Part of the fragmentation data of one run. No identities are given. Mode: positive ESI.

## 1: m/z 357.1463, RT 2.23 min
[67.054, 87]  [72.080, 17]  [82.010, 79]  [105.032, 69]  [131.067, 25]  [135.079, 40]  [137.033, 72]  [147.014, 5]  [153.055, 31]  [165.141, 44]  [168.073, 40]  [171.074, 56]  [173.058, 100]  [194.172, 77]  [211.094, 35]  [221.104, 65]  [245.137, 41]  [287.085, 18]  [299.089, 53]  [330.116, 24]  [344.191, 27]  [345.085, 55]

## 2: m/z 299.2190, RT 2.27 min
[81.066, 6]  [143.084, 3]  [183.058, 10]  [186.139, 3]  [240.146, 1]  [243.206, 15]  [283.280, 13]  [299.219, 100]

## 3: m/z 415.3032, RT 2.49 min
[121.100, 8]  [415.305, 100]

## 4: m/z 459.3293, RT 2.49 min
[57.034, 13]  [67.053, 15]  [71.083, 14]  [305.207, 10]  [459.334, 100]

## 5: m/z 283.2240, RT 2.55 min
[57.051, 100]  [69.086, 68]  [71.105, 72]  [95.110, 51]  [111.136, 51]  [167.077, 87]  [174.107, 28]  [211.234, 39]  [212.241, 53]  [229.237, 49]

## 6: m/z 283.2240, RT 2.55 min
[55.071, 60]  [57.050, 46]  [57.085, 66]  [58.090, 11]  [69.085, 41]  [71.104, 19]  [81.089, 100]  [85.116, 9]  [97.089, 19]  [104.104, 9]  [123.137, 18]  [160.107, 16]  [193.209, 19]  [265.162, 6]

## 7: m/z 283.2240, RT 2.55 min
[55.070, 54]  [57.049, 97]  [57.087, 100]  [67.069, 28]  [70.090, 61]  [95.103, 41]  [118.054, 16]  [156.100, 20]  [174.124, 29]  [189.088, 14]  [242.134, 7]  [274.276, 5]

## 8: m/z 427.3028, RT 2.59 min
[81.029, 2]  [105.034, 1]  [158.959, 1]  [294.933, 1]  [427.305, 100]

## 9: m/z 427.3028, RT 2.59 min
[73.045, 1]  [121.103, 1]  [185.105, 1]  [317.204, 2]  [343.217, 2]  [383.129, 1]  [424.790, 1]  [427.305, 100]

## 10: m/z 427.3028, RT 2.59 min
[69.034, 23]  [83.083, 32]  [135.091, 100]  [146.061, 29]  [172.078, 64]  [272.144, 19]  [287.133, 43]  [301.137, 52]  [302.145, 69]  [303.149, 33]  [382.134, 30]  [427.302, 29]

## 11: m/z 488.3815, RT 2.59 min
[87.041, 2]  [189.090, 4]  [209.128, 3]  [347.186, 2]  [352.187, 2]  [443.245, 2]  [488.380, 100]

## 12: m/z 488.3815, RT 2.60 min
[57.067, 48]  [62.979, 41]  [73.026, 49]  [73.047, 39]  [105.066, 100]  [105.997, 40]  [146.063, 29]  [149.089, 39]  [187.069, 21]  [205.077, 38]  [205.090, 33]  [205.140, 13]  [206.079, 75]  [207.031, 21]  [355.198, 64]  [485.576, 5]

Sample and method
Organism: Antarctic bacteria
Instrument: Agilent QTOF
Treatment: sodium nitroprusside (SNP)
Medium: YES
Dataset: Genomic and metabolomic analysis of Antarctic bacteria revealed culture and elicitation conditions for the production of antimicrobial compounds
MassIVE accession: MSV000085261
